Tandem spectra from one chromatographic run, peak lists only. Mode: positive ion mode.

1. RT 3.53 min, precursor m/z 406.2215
mz: 102.069; 124.083; 133.084; 156.145; 177.108; 178.117; 197.099; 199.122; 205.131; 206.130; 211.093; 218.090; 222.109; 223.115; 224.113; 379.091; 395.232; 406.216
abundance: 5; 5; 6; 5; 11; 4; 4; 4; 29; 5; 6; 5; 100; 23; 4; 5; 3; 10

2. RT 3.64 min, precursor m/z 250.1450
mz: 126.055; 133.068; 157.017; 178.045; 190.083; 191.071; 208.093; 220.089; 236.264; 247.089; 250.141
abundance: 12; 9; 6; 7; 20; 8; 12; 6; 9; 9; 100

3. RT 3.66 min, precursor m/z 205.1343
mz: 138.133; 143.011; 143.990; 165.056; 178.119; 179.123; 196.129; 205.131
abundance: 4; 5; 6; 6; 42; 6; 5; 100

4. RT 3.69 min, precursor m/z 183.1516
mz: 99.968; 101.948; 105.068; 115.968; 116.972; 122.062; 124.078; 126.965; 142.062; 149.014; 150.060; 155.923; 156.139; 157.143; 158.146; 159.973; 163.111; 164.071; 165.077; 165.990; 181.120; 183.150
abundance: 5; 5; 9; 4; 5; 5; 8; 4; 6; 5; 5; 3; 100; 14; 5; 4; 6; 13; 5; 3; 10; 26

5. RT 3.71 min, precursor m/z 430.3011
mz: 98.058; 178.117; 182.077; 191.072; 205.132; 223.131; 247.103; 249.109; 250.104; 250.142; 251.087; 251.142; 252.126; 256.090; 293.688; 314.123; 351.116; 354.201; 366.710
abundance: 9; 6; 6; 6; 20; 7; 9; 5; 10; 100; 5; 19; 6; 7; 8; 7; 9; 8; 7

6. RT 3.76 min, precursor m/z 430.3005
mz: 126.052; 127.059; 135.120; 149.043; 154.200; 155.104; 160.060; 171.105; 178.118; 190.084; 205.131; 208.096; 215.125; 223.135; 226.047; 236.123; 246.129; 247.096; 250.103; 250.141; 251.127; 251.176; 252.117; 271.041; 327.217; 337.240; 413.289; 428.241
abundance: 3; 3; 5; 7; 5; 5; 5; 5; 5; 13; 11; 4; 5; 3; 5; 4; 5; 3; 5; 100; 11; 8; 4; 5; 5; 5; 6; 3

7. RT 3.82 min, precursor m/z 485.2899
mz: 111.088; 216.112; 227.143; 229.074; 241.162; 250.140; 255.124; 256.123; 257.133; 273.104; 291.126; 305.168; 314.117; 337.171; 337.254; 395.201; 401.663; 412.284; 414.272; 430.292; 431.316; 448.313; 449.307; 466.315; 470.288; 483.247
abundance: 59; 61; 90; 56; 60; 60; 91; 71; 52; 43; 43; 96; 59; 38; 75; 56; 59; 64; 44; 70; 73; 52; 77; 100; 74; 75

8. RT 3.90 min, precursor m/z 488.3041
mz: 228.162; 238.114; 250.141; 251.134; 255.125; 261.111; 267.103; 305.138; 307.147; 395.258; 412.289; 413.263; 414.269; 452.242; 452.273; 470.287; 471.293; 476.794; 485.299; 485.801; 486.256; 488.298
abundance: 8; 6; 11; 4; 8; 6; 6; 5; 7; 4; 7; 18; 5; 4; 7; 6; 5; 6; 4; 4; 8; 100

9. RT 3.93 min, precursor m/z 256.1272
mz: 127.112; 153.096; 156.071; 161.098; 176.057; 213.077; 247.099
abundance: 41; 65; 46; 55; 62; 100; 61

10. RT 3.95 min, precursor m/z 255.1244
mz: 98.975; 105.070; 108.050; 109.099; 110.103; 123.116; 147.118; 151.075; 155.071; 171.035; 171.147; 172.108; 195.098; 197.119; 213.074; 214.078; 223.138; 231.093; 239.095; 253.134
abundance: 27; 21; 24; 32; 26; 28; 22; 43; 18; 18; 18; 25; 38; 23; 100; 28; 48; 21; 16; 34

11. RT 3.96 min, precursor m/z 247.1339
mz: 126.055; 140.072; 142.051; 147.102; 155.080; 172.067; 190.080; 197.125; 203.101; 204.087; 208.095; 213.149; 214.112; 215.125; 227.137; 245.102; 247.132
abundance: 100; 40; 32; 29; 44; 25; 80; 27; 36; 99; 75; 38; 31; 44; 37; 34; 47

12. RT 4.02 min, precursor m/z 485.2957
mz: 63.067; 199.145; 205.163; 209.124; 244.130; 250.143; 251.121; 252.137; 255.124; 256.166; 261.112; 269.159; 300.022; 303.149; 319.240; 324.160; 337.253; 379.196; 412.283; 413.277; 430.291; 431.305; 436.195; 448.307; 457.245; 466.320; 467.333; 470.291
abundance: 19; 19; 18; 18; 20; 33; 36; 21; 27; 18; 39; 20; 18; 18; 19; 18; 31; 19; 100; 66; 63; 31; 18; 31; 19; 69; 29; 29

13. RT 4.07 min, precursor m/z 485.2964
mz: 199.152; 204.110; 209.134; 213.161; 225.160; 227.143; 229.152; 239.192; 249.117; 250.139; 254.080; 255.150; 259.123; 261.121; 269.137; 313.140; 319.240; 337.256; 412.284; 413.271; 414.277; 421.897; 430.294; 448.303; 466.314; 467.326; 468.317; 470.290
abundance: 20; 18; 19; 23; 20; 18; 16; 16; 16; 16; 15; 15; 20; 23; 27; 24; 18; 41; 98; 27; 18; 17; 50; 44; 100; 49; 22; 47

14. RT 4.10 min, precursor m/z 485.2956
mz: 158.078; 161.094; 185.132; 205.134; 209.131; 225.109; 225.165; 227.141; 251.146; 255.112; 293.230; 319.244; 326.667; 337.250; 412.285; 413.272; 414.267; 430.301; 431.301; 448.303; 449.304; 466.312; 467.317; 470.292; 471.288; 476.782; 483.217; 483.265
abundance: 19; 19; 21; 19; 22; 19; 21; 36; 19; 23; 22; 20; 16; 53; 67; 76; 32; 67; 25; 34; 19; 100; 17; 28; 24; 25; 24; 26

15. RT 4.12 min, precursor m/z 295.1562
mz: 105.072; 129.017; 129.070; 143.037; 147.085; 185.082; 209.115; 222.135; 223.091; 233.088; 233.111; 253.134; 262.143; 293.136; 293.172; 295.152
abundance: 8; 12; 6; 12; 6; 6; 15; 8; 7; 6; 7; 7; 13; 11; 16; 100

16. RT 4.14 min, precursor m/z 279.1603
mz: 101.023; 111.008; 128.064; 129.021; 131.084; 139.000; 143.033; 156.062; 171.030; 185.082; 186.083; 193.120; 194.124; 216.045; 217.105; 218.102; 221.121; 230.128; 259.162; 263.164; 277.139; 279.157
abundance: 5; 7; 7; 13; 7; 12; 34; 7; 29; 32; 9; 11; 6; 7; 22; 6; 7; 7; 8; 5; 10; 100

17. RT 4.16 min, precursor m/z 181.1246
mz: 91.054; 91.087; 93.070; 95.086; 105.071; 107.088; 111.042; 121.104; 123.085; 124.075; 125.059; 130.077; 135.083; 135.115; 136.122; 145.099; 145.121; 153.132; 156.137; 159.069; 163.112; 168.084; 171.066; 181.123
abundance: 4; 5; 3; 5; 12; 9; 5; 4; 4; 7; 5; 7; 5; 11; 4; 7; 5; 4; 18; 5; 22; 5; 5; 100

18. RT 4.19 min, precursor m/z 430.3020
mz: 148.125; 152.112; 159.117; 170.112; 183.116; 184.098; 185.127; 187.111; 191.142; 199.146; 209.131; 210.133; 213.163; 227.138; 227.177; 250.139; 251.145; 263.185; 265.189; 293.228; 319.242; 337.249; 338.259; 364.185; 412.285; 413.287; 413.709; 414.294
abundance: 7; 8; 15; 7; 8; 7; 8; 10; 7; 7; 20; 13; 13; 7; 11; 8; 7; 7; 8; 8; 23; 68; 8; 7; 100; 28; 6; 7

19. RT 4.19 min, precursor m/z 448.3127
mz: 133.100; 143.080; 147.115; 157.101; 158.078; 159.115; 171.118; 183.116; 185.132; 190.127; 199.149; 209.132; 210.136; 213.165; 227.142; 235.145; 243.208; 263.182; 269.134; 295.206; 319.243; 337.252; 338.255; 412.284; 413.290; 430.294; 431.295; 448.307
abundance: 5; 5; 8; 5; 8; 9; 5; 7; 6; 5; 6; 9; 8; 12; 11; 5; 5; 5; 5; 6; 8; 25; 10; 100; 18; 40; 9; 11

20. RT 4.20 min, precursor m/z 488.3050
mz: 157.102; 159.118; 209.131; 213.164; 241.194; 261.112; 337.249; 338.256; 395.251; 412.285; 413.271; 414.270; 430.296; 431.297; 442.256; 448.299; 461.268; 466.313; 470.289; 471.295; 474.258; 476.281; 485.289; 485.788; 486.250; 486.291; 486.794; 488.298
abundance: 1; 2; 2; 2; 1; 2; 3; 2; 2; 10; 8; 3; 6; 3; 2; 2; 2; 2; 6; 4; 2; 2; 2; 6; 3; 4; 2; 100

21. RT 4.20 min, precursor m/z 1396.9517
mz: 337.256; 412.285; 413.288; 414.282; 427.441; 430.296; 431.300; 432.299; 448.305; 448.926; 449.307; 450.323; 466.317; 467.323; 468.318; 913.598; 931.626; 932.628; 933.625; 934.630
abundance: 6; 32; 8; 2; 2; 70; 26; 4; 46; 2; 16; 7; 100; 30; 8; 3; 50; 52; 12; 6

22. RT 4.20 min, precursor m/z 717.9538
mz: 105.070; 319.243; 337.255; 338.253; 375.221; 379.180; 391.418; 405.190; 412.285; 413.290; 414.287; 430.293; 431.296; 448.305; 449.304; 466.317; 467.316; 468.321; 485.284; 488.302; 489.302; 504.262; 505.269; 506.272; 522.270; 565.221; 715.913; 717.946
abundance: 6; 9; 13; 6; 7; 8; 6; 7; 50; 31; 7; 31; 15; 26; 6; 54; 18; 10; 12; 19; 14; 100; 24; 9; 10; 6; 6; 39

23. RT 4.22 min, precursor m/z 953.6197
mz: 337.262; 412.277; 413.287; 430.294; 467.314; 488.298; 489.297; 490.306; 505.266; 522.268; 717.930; 731.573; 933.654
abundance: 4; 10; 4; 5; 14; 100; 28; 10; 8; 5; 7; 6; 8

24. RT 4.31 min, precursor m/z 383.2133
mz: 105.069; 137.092; 143.087; 176.078; 182.126; 193.060; 203.105; 204.112; 205.132; 206.138; 217.073; 221.113; 299.063; 321.202; 381.169; 381.226
abundance: 3; 2; 3; 3; 3; 3; 100; 10; 13; 3; 4; 12; 4; 2; 3; 6

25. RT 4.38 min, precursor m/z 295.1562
mz: 107.084; 114.057; 120.090; 131.087; 143.061; 147.115; 150.084; 153.084; 159.119; 161.136; 163.110; 177.089; 185.130; 191.103; 200.103; 209.116; 209.155; 235.092; 237.109; 245.845; 255.139; 261.157; 275.202; 276.203; 289.131; 293.141; 293.208; 295.153
abundance: 2; 3; 2; 2; 2; 2; 2; 2; 3; 3; 2; 2; 2; 12; 2; 8; 2; 5; 2; 2; 2; 2; 4; 2; 2; 4; 4; 100

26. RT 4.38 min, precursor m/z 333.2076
mz: 146.104; 235.125; 253.091; 331.185; 333.205
abundance: 6; 7; 9; 31; 100

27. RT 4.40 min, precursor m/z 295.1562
mz: 113.090; 117.071; 119.086; 123.083; 131.084; 133.056; 137.056; 151.070; 157.030; 161.130; 170.084; 191.104; 191.152; 192.101; 193.083; 201.126; 209.116; 237.110; 253.110; 265.179; 273.081; 275.129; 275.199; 277.136; 277.174; 293.136; 293.209; 293.248
abundance: 12; 20; 14; 20; 11; 12; 15; 19; 12; 14; 12; 100; 13; 22; 11; 20; 21; 48; 19; 14; 17; 12; 29; 20; 17; 22; 15; 12

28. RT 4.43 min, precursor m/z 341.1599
mz: 109.059; 109.099; 158.152; 165.126; 183.176; 197.127; 240.233; 241.237; 251.124; 283.147; 283.271; 292.190; 305.170; 305.205; 313.129; 339.149; 339.185; 341.159
abundance: 9; 5; 4; 5; 10; 9; 100; 13; 8; 5; 5; 7; 4; 4; 6; 5; 8; 19

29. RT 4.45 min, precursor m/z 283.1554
mz: 93.069; 111.118; 114.058; 118.104; 123.080; 133.038; 142.044; 168.100; 182.084; 183.076; 194.101; 209.106; 210.086; 221.154; 224.040; 235.131; 235.192; 240.232; 241.106; 241.137; 241.270; 242.105; 243.107; 253.139; 255.047; 281.073; 281.142; 283.152
abundance: 3; 2; 3; 3; 2; 4; 3; 4; 2; 3; 4; 2; 5; 3; 3; 2; 3; 4; 16; 3; 3; 3; 2; 4; 3; 2; 7; 100

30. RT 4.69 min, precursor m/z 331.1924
mz: 118.018; 129.069; 143.083; 146.069; 156.100; 157.097; 158.145; 173.069; 181.055; 186.088; 193.121; 257.190; 270.115; 287.114; 313.132; 315.106; 315.190; 329.171; 329.226
abundance: 24; 17; 21; 22; 24; 19; 22; 19; 24; 23; 23; 20; 26; 16; 17; 22; 18; 100; 16

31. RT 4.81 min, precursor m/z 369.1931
mz: 105.071; 121.065; 127.032; 131.093; 136.086; 140.985; 183.184; 223.049; 223.096; 227.091; 228.095; 254.142; 257.137; 261.079; 265.141; 268.264; 269.129; 269.271; 326.150; 327.141; 331.190; 349.175; 349.227; 367.171; 367.215; 367.336; 369.189
abundance: 3; 4; 6; 6; 5; 5; 4; 4; 5; 13; 5; 3; 4; 5; 16; 7; 3; 4; 6; 7; 9; 4; 3; 4; 3; 7; 100

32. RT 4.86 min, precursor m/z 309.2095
mz: 95.051; 122.924; 123.117; 125.098; 128.066; 131.086; 133.099; 135.118; 147.121; 159.112; 163.111; 169.118; 171.105; 179.168; 211.128; 223.131; 257.186; 263.200; 273.186; 275.202; 277.149; 289.185; 291.195; 292.197; 293.205; 307.123; 307.147; 307.187
abundance: 7; 5; 4; 7; 5; 10; 9; 4; 4; 6; 5; 10; 7; 4; 5; 10; 7; 6; 15; 14; 4; 6; 100; 16; 7; 4; 4; 6

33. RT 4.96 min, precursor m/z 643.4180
mz: 331.187; 332.193; 333.205; 334.207; 335.215; 336.216
abundance: 12; 3; 100; 23; 5; 2

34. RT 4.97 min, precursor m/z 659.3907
mz: 197.102; 211.067; 212.123; 237.081; 251.095; 255.091; 267.089; 269.105; 270.105; 273.101; 285.102; 286.107; 287.116; 288.123; 303.109; 331.161; 333.201; 349.170; 350.175; 351.175; 353.168; 354.170; 355.186; 367.181; 368.188; 385.188; 657.363; 659.383
abundance: 10; 9; 9; 15; 80; 30; 26; 100; 18; 19; 28; 13; 44; 16; 11; 22; 22; 52; 21; 9; 14; 14; 12; 21; 12; 9; 14; 96

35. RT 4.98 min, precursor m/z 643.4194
mz: 161.092; 247.085; 251.125; 323.336; 329.155; 331.186; 332.189; 333.204; 334.206; 335.215; 336.214; 337.156; 365.166; 367.180; 413.262; 641.307; 641.364
abundance: 2; 2; 3; 2; 2; 15; 6; 100; 23; 9; 5; 3; 2; 4; 3; 4; 2

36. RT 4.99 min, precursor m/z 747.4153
mz: 182.944; 303.116; 309.183; 315.118; 355.179; 357.201; 360.219; 400.019; 435.110; 437.193; 437.250; 438.193; 438.293; 439.205; 507.493; 745.270
abundance: 8; 9; 8; 7; 8; 5; 6; 7; 6; 100; 8; 48; 6; 16; 8; 5

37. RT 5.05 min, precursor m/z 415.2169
mz: 91.057; 105.071; 107.085; 119.085; 120.090; 133.060; 135.080; 145.097; 148.065; 179.017; 181.109; 193.109; 229.150; 235.123; 236.134; 264.135; 281.135; 317.207; 326.135; 331.189; 332.190; 333.204; 334.197; 339.202; 353.122; 404.278; 413.116; 413.268
abundance: 4; 7; 8; 100; 12; 6; 10; 9; 3; 5; 5; 4; 5; 4; 4; 4; 10; 6; 6; 13; 4; 25; 6; 5; 4; 5; 8; 24

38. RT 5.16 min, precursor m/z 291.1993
mz: 93.070; 95.088; 105.070; 107.046; 117.068; 119.086; 125.067; 129.069; 130.076; 131.086; 143.082; 145.105; 146.105; 147.081; 149.093; 156.090; 157.101; 159.116; 167.081; 171.103; 189.121; 223.137; 249.153; 273.189; 274.185; 275.201; 289.179; 291.196
abundance: 5; 6; 12; 6; 6; 14; 6; 4; 6; 5; 6; 5; 7; 7; 6; 6; 8; 7; 7; 6; 10; 6; 5; 12; 4; 5; 11; 100

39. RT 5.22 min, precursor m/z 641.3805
mz: 227.069; 235.107; 279.094; 295.152; 308.059; 315.160; 317.208; 323.162; 329.143; 331.144; 331.189; 332.191; 333.190; 335.215; 337.108; 337.167; 341.160; 344.098; 347.158; 347.209; 349.195; 365.165; 366.182; 383.212; 397.204; 413.259; 617.354; 641.371
abundance: 6; 4; 4; 3; 5; 5; 3; 6; 3; 2; 100; 20; 7; 5; 3; 2; 6; 4; 5; 3; 6; 4; 3; 9; 4; 3; 3; 14

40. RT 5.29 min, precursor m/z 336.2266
mz: 105.073; 117.073; 173.126; 235.134; 237.148; 257.191; 277.214; 319.223; 320.204; 334.162; 334.197; 336.222
abundance: 18; 18; 19; 16; 20; 16; 19; 19; 18; 16; 22; 100

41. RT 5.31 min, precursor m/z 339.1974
mz: 105.067; 107.081; 111.065; 117.069; 117.095; 131.083; 133.100; 144.081; 159.115; 171.113; 173.126; 174.097; 181.125; 187.112; 241.199; 253.133; 284.132; 303.237; 320.202; 322.193; 337.107; 337.247; 339.193
abundance: 10; 9; 8; 9; 7; 6; 5; 7; 8; 8; 6; 12; 7; 7; 7; 8; 7; 6; 10; 7; 14; 9; 100

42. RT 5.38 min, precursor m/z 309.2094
mz: 105.069; 109.104; 123.114; 125.093; 129.069; 131.087; 132.917; 133.105; 134.995; 147.084; 149.100; 161.096; 161.138; 171.101; 181.122; 189.112; 205.122; 209.118; 223.136; 249.152; 263.199; 273.185; 275.201; 291.196; 292.198; 293.209; 307.148; 309.206
abundance: 8; 7; 6; 8; 7; 8; 6; 7; 5; 15; 5; 7; 5; 10; 7; 7; 5; 9; 8; 6; 6; 20; 5; 100; 33; 15; 9; 7

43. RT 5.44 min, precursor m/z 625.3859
mz: 291.190; 297.170; 313.147; 315.117; 315.194; 316.193; 317.209; 318.214; 319.193; 319.220; 322.159; 329.158; 331.189; 332.190; 333.171; 333.197; 334.176; 347.150; 351.204; 354.156; 359.211; 607.354; 607.400
abundance: 6; 3; 6; 8; 41; 12; 69; 4; 7; 8; 6; 3; 100; 25; 5; 15; 3; 6; 4; 4; 3; 4; 3

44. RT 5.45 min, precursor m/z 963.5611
mz: 267.089; 279.097; 301.103; 313.092; 329.140; 347.152; 348.155; 351.151; 353.170; 365.107; 365.165; 366.165; 369.149; 383.176; 384.182; 399.280; 415.198; 637.349; 639.366; 653.268; 654.342; 655.353; 655.641; 656.354; 657.357; 658.353; 661.373; 677.343
abundance: 4; 3; 4; 5; 14; 50; 12; 2; 9; 3; 62; 17; 6; 10; 4; 3; 3; 5; 3; 3; 3; 100; 3; 32; 13; 3; 4; 4

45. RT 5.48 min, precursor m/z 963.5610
mz: 233.068; 243.091; 267.083; 329.139; 330.142; 347.153; 348.157; 349.168; 353.166; 365.164; 366.168; 367.170; 369.163; 383.172; 384.176; 386.177; 433.268; 511.296; 637.347; 653.364; 655.352; 656.360; 657.352; 658.350; 659.361; 665.396; 739.283
abundance: 7; 6; 7; 5; 9; 48; 10; 8; 14; 58; 8; 9; 5; 14; 6; 5; 6; 7; 8; 6; 100; 40; 6; 11; 7; 5; 5

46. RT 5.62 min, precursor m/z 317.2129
mz: 103.061; 117.065; 131.089; 135.115; 140.054; 141.066; 157.100; 185.135; 199.145; 233.072; 238.076; 239.085; 265.079; 273.133; 273.188; 279.106; 299.199; 300.210; 301.213; 315.114; 315.151; 315.194; 317.209
abundance: 6; 4; 5; 7; 6; 4; 5; 5; 5; 5; 11; 6; 6; 4; 4; 7; 26; 5; 5; 7; 6; 24; 100

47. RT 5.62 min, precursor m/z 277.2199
mz: 91.056; 93.070; 105.067; 107.085; 109.100; 112.078; 119.083; 121.103; 131.085; 133.101; 134.113; 135.076; 135.118; 136.119; 145.101; 147.115; 149.130; 171.117; 173.131; 177.129; 189.128; 207.140; 213.165; 214.164; 221.151; 259.204; 275.217; 277.217
abundance: 6; 5; 9; 7; 5; 4; 4; 6; 4; 12; 4; 5; 19; 4; 5; 4; 7; 5; 5; 6; 4; 5; 5; 5; 4; 7; 7; 100

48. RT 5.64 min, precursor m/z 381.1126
mz: 105.069; 109.064; 121.065; 129.067; 147.115; 157.097; 161.086; 175.115; 183.078; 187.040; 210.099; 211.088; 221.090; 265.098; 267.120; 270.099; 282.112; 315.166; 321.032; 323.162; 333.225; 351.187; 362.726; 366.215
abundance: 47; 46; 41; 37; 100; 36; 45; 87; 55; 44; 33; 67; 30; 32; 59; 45; 46; 51; 39; 51; 36; 65; 43; 58

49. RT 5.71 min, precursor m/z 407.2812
mz: 117.071; 172.080; 213.082; 241.087; 249.105; 306.181; 306.228; 308.173; 321.128; 331.190; 343.116; 349.165; 351.178; 354.172; 363.209; 365.222; 373.231; 405.258
abundance: 24; 13; 17; 11; 19; 18; 15; 12; 14; 16; 17; 14; 14; 14; 11; 19; 16; 100

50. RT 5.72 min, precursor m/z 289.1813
mz: 105.069; 106.076; 131.086; 145.101; 147.112; 165.021; 172.120; 213.126; 229.089; 287.193; 287.288; 289.178
abundance: 7; 5; 6; 7; 7; 5; 6; 9; 8; 6; 10; 100

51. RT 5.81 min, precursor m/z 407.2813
mz: 144.079; 202.177; 227.062; 229.072; 247.089; 315.160; 318.239; 323.165; 351.183; 404.251; 405.260; 407.279
abundance: 8; 8; 8; 9; 9; 5; 8; 8; 6; 7; 20; 100

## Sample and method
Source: Cyanobacteria
MS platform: maXis
Preparation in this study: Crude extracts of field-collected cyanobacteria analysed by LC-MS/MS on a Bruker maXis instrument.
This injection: material: field-collected marine cyanobacteria crude extract; method: maXis LC-MS/MS
Title: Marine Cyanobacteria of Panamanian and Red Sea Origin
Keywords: cyanobacteria
